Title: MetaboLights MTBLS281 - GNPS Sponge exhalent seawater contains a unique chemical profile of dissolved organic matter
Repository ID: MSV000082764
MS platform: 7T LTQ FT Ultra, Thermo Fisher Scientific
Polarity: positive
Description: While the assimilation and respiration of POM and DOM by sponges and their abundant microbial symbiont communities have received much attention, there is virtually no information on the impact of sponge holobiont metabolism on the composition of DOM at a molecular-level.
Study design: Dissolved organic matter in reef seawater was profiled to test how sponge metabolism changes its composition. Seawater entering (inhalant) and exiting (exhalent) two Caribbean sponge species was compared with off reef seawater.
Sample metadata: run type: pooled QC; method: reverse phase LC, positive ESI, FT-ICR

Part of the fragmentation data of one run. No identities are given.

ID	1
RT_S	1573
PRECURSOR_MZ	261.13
m/z;интенсивность
246.1233;6
245.2375;7
243.9993;27
243.0398;100
242.1559;23
232.9678;29
232.1084;6
231.0953;6
220.1366;14
219.0205;30
218.1407;6
217.2734;10
216.0307;14
215.0444;30
205.0249;6
204.1692;9
203.0555;7
202.1953;18
200.9027;24
190.1849;10
188.1444;6
178.1340;6

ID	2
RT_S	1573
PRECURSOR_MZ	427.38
m/z;интенсивность
410.0450;27
409.1587;100
400.3067;12
399.1280;14
385.0279;16
384.1586;16
383.2654;24
382.1907;15
381.0665;27
373.2234;9
370.0928;10
369.0151;16
368.0987;10
365.1483;9
359.3967;12
339.0574;8
315.0060;18
311.2241;8
301.0704;36
287.1190;15
268.8369;14
129.1357;13

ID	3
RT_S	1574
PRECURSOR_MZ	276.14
m/z;интенсивность
276.1419;100
261.1804;11
259.1534;19
258.0639;98
248.2696;25
247.2799;6
246.0304;10
234.2038;17
233.2000;9
232.0638;17
231.2796;7
230.1197;31
220.0427;9
218.1906;14
217.0700;13
216.0920;10
204.1585;18
202.1013;9
200.0257;8
190.0350;10
176.0768;6
168.0790;6

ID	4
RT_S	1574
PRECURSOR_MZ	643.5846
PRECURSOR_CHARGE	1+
m/z;интенсивность
626.9752;15
626.1338;70
625.2085;100
615.1667;15
607.7919;12
606.7609;16
600.1470;30
599.2814;33
596.8748;11
585.3321;30
563.1841;12
554.0161;12
525.1129;13
522.9695;20
512.2987;14
498.9573;11
470.2284;12
412.0591;11
411.4643;12
399.3422;13
380.9055;13
373.3999;16

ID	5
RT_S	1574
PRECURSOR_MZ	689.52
m/z;интенсивность
672.0500;53
671.0977;100
662.2686;32
661.4044;29
653.2676;85
646.4705;58
645.2152;40
643.6070;19
643.0138;65
635.6611;37
584.4369;69
576.0949;21
564.3013;22
562.9672;24
561.6341;29
542.9792;35
524.1769;24
513.0754;27
416.2330;35
393.0421;29
361.0822;26
322.9756;20

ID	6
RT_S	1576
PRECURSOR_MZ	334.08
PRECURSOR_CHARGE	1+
m/z;интенсивность
317.1340;12
316.1605;100
315.1411;33
306.0431;23
305.2446;8
304.0560;6
302.2308;9
298.1921;8
292.2048;7
291.1744;6
290.0213;23
289.1345;19
288.0343;22
287.1643;7
278.2697;6
275.2055;7
274.1712;11
272.1309;18
271.1118;7
260.2457;11
248.0807;11
220.0121;5

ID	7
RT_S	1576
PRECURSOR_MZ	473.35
m/z;интенсивность
456.2198;17
455.1223;37
446.1931;6
445.2244;4
437.3016;6
431.2618;94
430.3344;15
429.1742;11
428.3556;4
427.0320;11
415.1371;9
414.3311;5
413.2313;100
410.3192;4
399.4220;5
391.1449;5
385.0438;4
374.3161;4
373.2006;3
371.1100;4
353.1701;3
285.9992;4

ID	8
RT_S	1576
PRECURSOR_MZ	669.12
m/z;интенсивность
651.1824;100
650.4100;30
649.8682;14
641.0799;14
633.6028;12
632.2139;9
625.4673;24
624.8299;10
609.4713;10
587.5618;13
580.4091;9
553.1674;9
542.2375;8
517.6970;12
494.2426;22
488.4058;12
479.1503;12
411.4891;12
394.8342;10
390.3082;12
389.2463;17
383.1777;13

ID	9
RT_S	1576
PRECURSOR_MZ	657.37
m/z;интенсивность
640.6772;31
640.1496;50
639.3256;100
629.2264;30
625.1465;48
621.3593;41
620.7536;21
614.4533;29
613.2118;72
610.6595;28
599.1214;55
595.6525;38
594.9378;18
583.6633;19
531.8894;18
531.1370;20
529.3053;51
511.3694;37
486.5279;18
427.9716;19
403.1000;22
373.3466;27

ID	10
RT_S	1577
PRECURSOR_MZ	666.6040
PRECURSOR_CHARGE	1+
m/z;интенсивность
648.9561;68
648.1455;100
637.6860;14
624.5818;16
623.2931;41
622.3361;39
620.5770;29
620.0049;17
606.1749;16
605.1942;32
603.8551;18
586.0871;28
551.9799;14
525.2101;20
521.3886;23
516.1617;14
507.2081;20
491.0930;15
463.2270;19
425.0796;14
366.0984;22
287.2207;14

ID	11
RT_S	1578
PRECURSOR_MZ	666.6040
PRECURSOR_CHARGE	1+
m/z;интенсивность
650.1503;63
649.3832;100
648.8045;42
636.2705;16
631.1708;18
624.3372;51
621.0450;14
609.2970;28
605.1155;22
598.9267;16
591.5270;20
579.4672;13
539.6384;15
455.2382;14
431.1646;20
419.1178;24
389.2423;28
378.9945;45
367.4065;21
359.3150;18
357.4060;25
203.7598;13

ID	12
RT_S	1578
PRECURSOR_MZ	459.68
m/z;интенсивность
442.1106;69
441.1708;100
432.2263;10
431.2821;8
427.1576;15
424.2371;12
423.1852;21
417.4235;8
416.2382;22
415.3098;9
414.0659;12
413.0978;27
402.3751;14
401.0255;30
399.1777;24
397.1274;8
391.1902;13
339.0989;8
326.3286;11
323.2066;8
322.2925;9
313.3181;9

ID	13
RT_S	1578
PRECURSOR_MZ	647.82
m/z;интенсивность
629.8915;100
629.1385;70
620.2464;25
612.3299;21
610.2542;14
604.4971;25
603.5245;28
602.7249;17
602.0259;52
601.3070;33
587.2855;21
580.2071;21
558.2007;38
539.3954;16
519.2476;23
510.9384;17
457.3618;22
418.9100;20
358.8666;15
352.2997;21
331.2065;16
326.9541;15

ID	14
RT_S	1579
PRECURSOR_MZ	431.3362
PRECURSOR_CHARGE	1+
m/z;интенсивность
414.1588;14
413.1841;100
403.2812;5
397.2557;2
396.0867;3
395.3306;3
390.2278;4
389.1210;3
388.1290;8
387.2290;8
385.0926;6
373.1119;10
372.2190;4
371.2981;6
369.1956;4
363.0831;8
347.4237;4
340.9948;2
319.1052;2
315.2141;2
303.2729;3
297.0364;2

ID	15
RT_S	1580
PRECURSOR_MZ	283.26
m/z;интенсивность
268.1148;5
267.2411;6
265.9380;36
265.0978;100
261.8756;8
256.1683;9
255.1595;21
251.1738;6
247.0370;16
242.1424;8
241.0961;6
240.1431;16
238.9735;7
238.2053;10
237.1379;22
225.1556;10
224.1248;14
223.0530;14
202.1437;4
201.0728;8
200.1012;14
185.1767;5

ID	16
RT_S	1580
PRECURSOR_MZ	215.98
m/z;интенсивность
201.1313;18
200.0101;34
199.0087;39
198.0628;89
197.2229;38
189.0420;17
188.1560;41
187.0442;24
186.0673;14
184.1591;15
174.9120;100
174.1003;90
173.1597;33
172.0400;25
170.9884;9
170.1152;9
159.9998;17
159.0504;18
157.0094;25
156.0173;19
155.0227;13
146.8695;14

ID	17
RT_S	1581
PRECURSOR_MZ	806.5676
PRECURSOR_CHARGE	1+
m/z;интенсивность
788.1936;60
762.2489;95
760.7622;26
748.7621;24
747.7110;34
739.2122;60
734.1686;72
726.2413;33
709.3887;26
691.3160;35
687.9422;53
674.3658;26
669.9697;100
664.1570;55
636.7255;30
623.1323;27
619.2029;41
544.1924;54
482.0826;32
428.9689;64
419.3258;33
400.9924;29

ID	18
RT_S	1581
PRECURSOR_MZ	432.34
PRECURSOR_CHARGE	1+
m/z;интенсивность
418.1249;7
415.2616;27
414.2296;100
408.8901;28
405.1825;12
404.3903;7
400.3887;4
396.1980;7
391.2496;47
390.1872;6
389.2759;31
388.1677;15
387.1141;13
386.0202;8
374.2582;4
373.0874;7
372.3426;9
371.2357;9
361.2056;4
360.1576;7
351.0537;6
305.1855;5

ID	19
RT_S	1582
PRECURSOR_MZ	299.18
m/z;интенсивность
282.1920;33
281.6885;8
281.0847;100
280.2581;8
272.2461;6
271.3124;20
263.1491;17
258.0730;7
257.1312;15
256.0559;12
255.0910;15
254.1185;10
253.0948;18
243.0493;6
241.1466;6
240.1498;22
239.0875;11
228.0750;6
215.0802;6
212.9134;6
195.0437;6
177.0863;7

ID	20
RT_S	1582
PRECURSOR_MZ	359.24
m/z;интенсивность
345.0932;7
343.1463;6
342.1778;46
341.1415;100
340.2732;7
331.1016;15
327.3021;6
323.0837;16
318.2430;11
317.2349;7
316.1425;15
315.2122;16
313.2094;24
303.1192;9
300.0634;10
299.0180;12
297.1739;5
287.2294;6
269.2703;6
266.2445;6
212.8599;6
199.0549;7

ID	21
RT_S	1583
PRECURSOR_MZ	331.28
m/z;интенсивность
316.3108;3
314.1908;17
313.2406;100
303.2027;10
298.9544;3
295.1397;6
289.1907;5
287.0745;9
286.0912;7
285.2543;6
272.9507;3
272.0756;3
271.1537;4
269.1843;6
267.1626;3
263.1659;4
258.8329;3
249.2433;3
245.1414;3
243.2622;4
232.1373;3
205.0605;3

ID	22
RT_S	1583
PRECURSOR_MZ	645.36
m/z;интенсивность
628.3136;21
627.3232;100
626.6000;31
617.1069;12
615.1913;16
608.9342;15
601.3970;57
598.8835;15
595.0878;8
585.1530;9
577.3104;17
565.5685;11
563.1703;8
549.3552;11
545.2851;16
525.2405;12
498.1890;8
452.0717;10
437.0310;8
404.2435;27
343.0563;8
325.2706;8

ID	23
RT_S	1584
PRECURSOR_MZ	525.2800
m/z;интенсивность
525.2849;100
508.2385;21
507.1173;92
498.1812;9
497.3232;17
491.0691;12
490.1627;9
489.1006;10
482.3044;16
481.2468;22
479.7142;9
478.8203;10
477.1331;9
465.1268;9
464.2779;11
456.6526;10
439.2361;9
438.2278;11
399.9740;13
375.2455;10
304.0792;8
281.1831;8

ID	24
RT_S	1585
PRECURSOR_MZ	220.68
m/z;интенсивность
205.1578;12
204.0667;41
203.0793;100
202.1299;94
193.0383;11
192.1346;20
191.2277;8
180.0434;8
178.9969;26
178.0308;34
177.0434;29
176.0056;23
175.1541;13
165.0167;13
164.2051;10
163.0739;10
162.1295;14
160.9525;20
160.0473;8
151.0125;9
148.9773;8
137.0342;7

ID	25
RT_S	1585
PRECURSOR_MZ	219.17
m/z;интенсивность
204.0521;4
203.1132;100
201.9703;11
201.0559;24
191.1472;16
190.1686;3
189.1342;7
188.0438;2
179.0787;3
178.1148;12
176.9587;10
176.1738;8
175.0330;9
174.1774;2
173.0060;3
163.0724;6
162.0175;4
160.9671;3
160.1195;4
159.0469;2
149.0290;3
148.1362;2

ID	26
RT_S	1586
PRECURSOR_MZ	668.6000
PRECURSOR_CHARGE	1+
m/z;интенсивность
651.2343;60
650.2383;100
633.0250;18
632.3260;27
625.3946;48
624.2706;17
623.3381;17
622.7860;13
621.9619;29
611.4825;12
609.2717;23
595.4582;16
589.1051;28
563.9769;13
529.3488;19
514.5126;15
510.3907;12
481.2414;12
401.1053;31
393.4326;23
388.1907;13
343.2176;12

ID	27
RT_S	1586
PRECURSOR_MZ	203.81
m/z;интенсивность
189.0961;24
187.9948;15
186.9594;16
186.0063;100
185.0096;9
175.9537;25
175.0426;39
174.0475;8
172.1908;5
168.0439;38
163.1873;12
162.0110;33
161.0831;16
159.9876;9
146.8742;8
144.1035;5
138.0085;12
136.1225;5
134.8685;4
125.9195;73
122.0191;13
120.0440;5

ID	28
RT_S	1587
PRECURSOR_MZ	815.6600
m/z;интенсивность
797.3300;100
779.0565;22
773.4229;28
771.3425;46
769.0487;26
767.3258;15
749.3293;32
747.1190;14
733.2351;19
721.5609;13
693.0547;15
684.4780;16
631.1504;14
623.1119;30
616.1767;17
551.4379;15
513.2191;17
474.3057;32
409.0173;14
377.1417;19
336.9031;13
313.1026;17

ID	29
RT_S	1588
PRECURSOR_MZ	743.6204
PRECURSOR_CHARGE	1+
m/z;интенсивность
726.4252;18
725.5546;67
724.9806;67
713.7356;32
707.0681;26
699.3270;100
665.3141;18
654.1522;18
645.0682;24
598.4003;21
570.3649;46
567.4267;33
542.0468;20
523.0349;21
467.5089;18
463.1696;25
462.1497;23
454.5570;22
453.3391;25
406.0836;20
395.2413;25
376.3108;32

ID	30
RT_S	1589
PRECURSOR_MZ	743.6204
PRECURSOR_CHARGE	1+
m/z;интенсивность
727.1191;71
726.6080;100
726.0114;95
701.3500;45
700.3564;42
698.7502;27
685.1244;51
673.2368;30
671.9282;54
665.1164;27
613.9036;24
530.1370;23
504.3494;29
479.8329;31
479.0035;26
454.8461;24
446.9320;27
429.1016;21
416.2271;26
357.1523;19
349.1391;19
289.0968;60

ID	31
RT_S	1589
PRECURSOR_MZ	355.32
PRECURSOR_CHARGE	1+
m/z;интенсивность
338.2419;18
337.1522;43
332.0553;24
331.0985;33
327.1557;8
326.2890;3
323.0506;4
319.1383;5
314.1109;88
313.1579;100
312.1215;10
311.1427;7
310.0872;7
309.1509;5
297.2494;5
296.1740;11
295.0949;6
294.2368;5
285.1937;3
282.0692;4
175.0009;3
128.8672;4

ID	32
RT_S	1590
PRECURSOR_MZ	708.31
m/z;интенсивность
693.3941;12
691.1286;18
690.3145;100
689.1745;27
680.5555;12
671.9480;22
664.2470;48
663.2048;19
662.6429;15
661.1672;12
648.1036;24
647.1986;22
606.2452;12
604.3674;28
575.3657;15
511.3193;14
509.1417;12
484.3715;16
439.6956;24
437.2381;12
388.0162;33
380.1158;13

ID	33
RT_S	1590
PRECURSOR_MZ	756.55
m/z;интенсивность
739.5234;17
738.3524;100
737.6627;16
724.0755;10
720.4026;21
713.6302;12
713.0514;15
709.8839;47
693.1799;23
689.1591;24
648.2955;15
536.2203;14
480.1451;13
465.1688;12
455.2369;15
453.9607;22
448.0101;24
441.1579;22
440.1989;12
430.0616;11
368.2728;18
304.2375;13

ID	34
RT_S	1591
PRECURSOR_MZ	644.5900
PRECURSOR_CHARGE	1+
m/z;интенсивность
627.0939;61
626.2623;100
615.3082;17
608.3591;16
602.6107;10
601.2261;12
600.3670;24
594.3723;20
586.2610;11
583.8387;9
547.3311;13
543.1359;12
507.4235;11
475.3133;13
431.9104;10
415.2090;12
383.0608;10
377.9648;11
343.4232;14
342.0842;11
333.1743;10
325.1680;9

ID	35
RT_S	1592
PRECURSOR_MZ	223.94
m/z;интенсивность
207.1071;23
206.0412;100
205.1123;83
196.0965;21
195.1548;16
194.1096;8
193.0732;7
192.0694;11
190.9881;8
182.9207;84
182.1327;21
181.0152;22
180.1557;18
179.0635;8
178.1017;20
176.9682;29
168.1096;8
167.0938;14
165.0309;28
164.0631;24
163.1010;31
153.9827;7

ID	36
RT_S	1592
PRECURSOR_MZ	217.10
m/z;интенсивность
204.9623;10
201.9536;19
201.0170;16
200.0808;62
198.9642;100
189.8391;26
189.2105;55
188.0862;50
187.1419;34
186.1872;11
181.0618;26
175.9253;63
175.0834;58
174.1218;45
173.0392;25
170.9963;24
158.9986;22
157.9162;28
157.1080;11
148.9231;27
106.9214;12
80.8741;47

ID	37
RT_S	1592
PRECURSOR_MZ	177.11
m/z;интенсивность
161.9842;7
160.0365;36
158.9718;31
153.1158;2
150.1475;6
148.9397;100
146.8194;7
146.1365;1
136.0218;63
135.0954;17
132.0677;2
130.8321;3
123.0267;1
121.9097;4
121.0194;9
109.9957;3
108.9567;7
102.1174;3
94.9357;3
93.0494;2
58.9574;1
54.0237;1

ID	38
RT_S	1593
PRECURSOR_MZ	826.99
m/z;интенсивность
809.2979;100
808.1917;87
790.7773;60
789.5509;28
783.5639;56
782.6616;28
780.9083;36
771.3639;37
767.4335;32
747.3036;42
745.4623;37
724.9879;36
716.4230;36
709.9594;30
681.3381;45
679.7352;28
670.4822;33
611.3032;33
545.3444;26
477.1902;28
443.3170;26
441.2068;51

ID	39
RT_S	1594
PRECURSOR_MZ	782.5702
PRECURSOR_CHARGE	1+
m/z;интенсивность
766.0054;22
765.2354;100
747.2873;40
736.5032;46
723.2469;36
705.6791;16
701.2264;32
664.0828;22
663.1864;52
655.6013;25
647.0583;23
638.4789;28
561.2520;20
517.4318;20
496.4942;20
488.2187;16
481.2574;47
453.1329;30
434.1292;30
402.9957;16
374.2960;17
358.9720;25

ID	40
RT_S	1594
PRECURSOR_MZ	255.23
m/z;интенсивность
241.1343;5
240.0570;11
237.9621;20
237.0753;100
228.0059;6
227.1348;22
219.1483;20
214.1232;4
213.0448;15
212.1553;9
211.0736;7
210.1402;6
209.1282;7
199.0815;10
196.7714;4
196.0560;5
195.1477;10
185.1185;6
171.1636;7
167.0390;6
143.0458;5
130.1360;4

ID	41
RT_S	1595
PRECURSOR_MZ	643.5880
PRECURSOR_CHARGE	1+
m/z;интенсивность
626.3567;73
625.1648;100
607.4584;28
602.2141;14
600.2859;15
598.3996;16
596.8065;28
586.4258;24
581.3301;16
574.8130;27
571.0458;28
555.2139;19
554.2133;14
539.0688;28
537.2111;15
515.3492;17
506.4070;19
471.3016;17
453.1281;17
399.1736;14
363.2556;13
233.0777;19

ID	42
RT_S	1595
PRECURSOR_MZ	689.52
m/z;интенсивность
674.9568;18
671.6727;79
671.1553;100
657.3295;22
653.7410;21
653.0516;28
651.3597;23
645.2932;39
642.9436;46
630.1090;23
620.8630;38
607.3203;21
599.3087;18
591.2869;20
521.8013;18
494.3370;17
493.1112;19
484.3783;27
473.2571;23
463.1954;22
457.1969;24
413.1742;18

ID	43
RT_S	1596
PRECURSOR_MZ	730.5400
m/z;интенсивность
712.7534;100
712.1141;97
702.1645;58
700.3152;52
694.1982;53
686.2616;99
685.1594;53
670.5556;50
662.2652;32
651.1027;65
602.5330;37
589.6106;52
580.1340;31
568.5285;35
558.3207;46
548.1794;29
503.2869;44
436.8845;50
398.1415;31
387.3249;35
381.0166;33
367.0887;30

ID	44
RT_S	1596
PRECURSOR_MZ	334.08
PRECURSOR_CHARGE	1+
m/z;интенсивность
317.0508;11
316.1328;100
315.2133;40
306.1506;19
305.2553;13
302.0440;8
298.1812;10
292.2372;10
291.2802;7
290.3067;12
289.2361;13
288.1452;19
287.1664;8
276.3130;6
275.0549;8
274.1087;16
273.0904;5
272.1330;11
247.2417;5
204.2470;6
176.2090;6
164.9635;6

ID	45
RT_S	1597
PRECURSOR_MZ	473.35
m/z;интенсивность
456.1730;21
455.1165;36
453.8687;5
445.1792;7
437.3293;4
431.2350;100
429.1876;24
428.1005;3
427.1869;7
417.3251;4
415.1288;8
414.1718;4
413.2764;100
412.2543;4
411.1875;7
404.9657;5
402.3982;3
399.1147;4
367.0361;4
345.0960;4
326.9020;4
248.3074;4

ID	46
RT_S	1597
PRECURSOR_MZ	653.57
m/z;интенсивность
637.1479;14
636.2380;62
635.5836;42
635.0273;100
626.2892;24
625.2146;30
617.1229;23
610.3152;27
609.2359;43
607.3752;36
585.1730;25
550.8707;19
549.2375;17
532.5891;18
526.4767;18
481.3566;17
437.0982;14
413.1677;14
383.3291;21
323.0841;17
310.8952;25
232.1541;16

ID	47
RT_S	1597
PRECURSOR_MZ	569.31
m/z;интенсивность
552.1518;20
551.2187;100
550.3691;34
542.2175;11
541.2467;16
532.9049;21
530.1019;9
526.3151;8
525.3783;30
524.1000;13
523.1451;47
509.4303;19
489.2487;8
486.9366;20
453.0926;8
419.2278;11
407.2009;11
381.3537;8
377.2272;7
333.2652;9
327.0092;8
256.9919;7

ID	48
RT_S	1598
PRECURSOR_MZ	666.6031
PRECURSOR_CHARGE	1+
m/z;интенсивность
649.2067;100
648.1713;87
638.8196;48
631.7412;15
630.2167;18
625.4244;17
622.3295;23
621.4245;22
605.4100;20
586.5560;15
580.7918;16
565.5533;16
564.3763;18
563.2065;18
521.5392;33
516.7805;19
416.3538;15
384.0327;16
355.2050;18
343.2386;18
334.3087;22
314.2144;26

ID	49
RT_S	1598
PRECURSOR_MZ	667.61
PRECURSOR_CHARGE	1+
m/z;интенсивность
650.7269;13
650.2102;54
649.1645;100
639.3929;15
634.9116;14
632.2125;17
631.2572;24
623.1799;35
621.0740;20
596.2954;17
581.5425;12
579.8814;19
510.1205;13
479.1064;13
469.1105;20
429.1015;11
397.1116;13
392.1438;13
363.2154;16
346.1277;13
326.3052;15
291.3447;16

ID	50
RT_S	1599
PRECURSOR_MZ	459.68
m/z;интенсивность
442.0698;62
441.1540;100
430.9911;8
423.2467;23
416.4723;5
415.9672;14
415.0934;28
414.3381;7
413.3008;9
405.1045;5
401.2971;16
400.3290;9
399.1091;10
398.1049;10
397.2356;11
390.8283;12
387.2253;10
377.1533;5
364.8761;6
330.2430;7
311.9770;8
301.2987;6

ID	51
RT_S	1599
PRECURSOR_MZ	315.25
m/z;интенсивность
300.1734;9
298.1271;17
297.1101;68
288.2447;5
287.2658;15
285.1377;5
283.1917;5
273.0746;8
272.2368;7
271.2092;8
270.2203;5
269.0807;14
259.1459;14
257.2585;5
256.1833;7
255.2337;17
241.0983;100
217.2140;5
215.2166;5
212.8585;5
185.0724;14
163.0740;5

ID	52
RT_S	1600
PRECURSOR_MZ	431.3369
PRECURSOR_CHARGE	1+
m/z;интенсивность
414.2814;13
413.2408;100
403.1003;5
396.2708;2
395.0281;6
389.1282;3
388.2011;7
387.1630;10
386.2169;5
385.2435;2
377.2886;2
373.1925;5
372.3067;2
371.3792;11
350.4035;2
349.1849;3
321.1335;2
315.2505;2
313.1455;2
295.1467;4
290.0648;2
281.3012;2

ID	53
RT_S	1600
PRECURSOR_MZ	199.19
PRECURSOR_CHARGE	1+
m/z;интенсивность
185.0608;8
184.1087;8
181.8122;13
181.0398;100
172.0851;8
171.1197;33
164.0957;8
157.0230;13
155.1257;9
143.0514;8
140.0637;10
139.1243;16
136.0448;8
128.1041;13
122.0907;19
112.0109;10
111.0637;9
106.9646;14
96.9673;15
84.0290;10
80.9001;60
70.0390;9

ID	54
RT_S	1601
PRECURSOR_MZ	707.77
m/z;интенсивность
689.3382;100
671.5803;32
670.8488;17
662.5902;14
661.4791;18
648.1951;19
645.6770;21
639.4536;11
633.1506;11
619.1964;20
616.3819;13
604.3768;16
579.2808;12
511.2307;13
472.8904;14
457.3601;19
452.1207;16
441.2910;23
400.7744;14
374.1811;12
355.3187;12
309.2494;14

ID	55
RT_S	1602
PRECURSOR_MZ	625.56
m/z;интенсивность
608.2009;27
607.6370;16
607.0322;49
597.3383;7
590.0942;6
589.1501;13
581.2061;7
569.0157;18
567.1664;9
565.2687;7
553.2181;7
551.3839;14
427.1559;8
413.9686;9
408.0231;6
394.2184;11
390.9573;20
373.1491;100
369.1131;6
311.3687;17
309.1590;7
288.0439;8

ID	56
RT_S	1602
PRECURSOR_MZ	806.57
m/z;интенсивность
788.3531;100
770.3870;14
766.5076;21
762.4681;26
760.1386;13
748.5559;45
738.7474;14
726.6064;18
690.3431;18
618.1371;22
601.3258;11
571.8858;19
562.5350;30
561.2803;13
540.4083;15
511.1136;14
468.3295;18
418.3344;25
408.2431;16
395.3608;24
343.0353;10
303.1776;14

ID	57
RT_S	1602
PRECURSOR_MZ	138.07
m/z;интенсивность
122.0833;2
121.0129;38
110.0345;57
109.0805;4
108.0342;5
97.9442;3
96.9660;100
95.9071;66
81.8811;10
79.1063;4
72.0099;8
69.9560;5
69.0826;11
55.9630;14

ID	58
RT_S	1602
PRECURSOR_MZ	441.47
m/z;интенсивность
424.1914;63
423.2542;100
414.2944;21
413.1069;10
409.0327;8
405.7441;13
405.1863;17
399.2532;11
398.1973;10
397.0473;73
395.0366;15
383.1648;14
381.2638;8
379.2746;23
373.1275;15
366.2343;7
343.7626;9
339.2043;10
329.1619;7
325.2287;18
312.1685;12
270.2015;7

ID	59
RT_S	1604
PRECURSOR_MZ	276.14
m/z;интенсивность
259.1514;26
258.0730;100
247.9440;17
246.3010;6
243.9186;7
240.1851;7
234.1689;17
233.1622;10
232.2078;18
231.1900;7
230.2284;22
218.1888;15
217.1946;13
215.9879;19
206.1691;10
204.0774;14
190.9866;5
190.0862;8
186.0237;7
175.0124;8
174.1558;6
151.9920;6

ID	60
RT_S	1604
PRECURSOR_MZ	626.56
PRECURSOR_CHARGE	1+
m/z;интенсивность
610.5574;20
609.2277;80
608.1410;100
590.0017;23
583.0518;26
582.2607;54
580.8922;19
580.0706;38
569.3357;69
565.6698;28
552.4182;28
551.7996;35
546.1007;18
508.2980;22
497.9345;30
392.3071;29
391.0143;33
374.4356;38
373.3181;41
370.3226;64
369.2192;25
343.0052;28
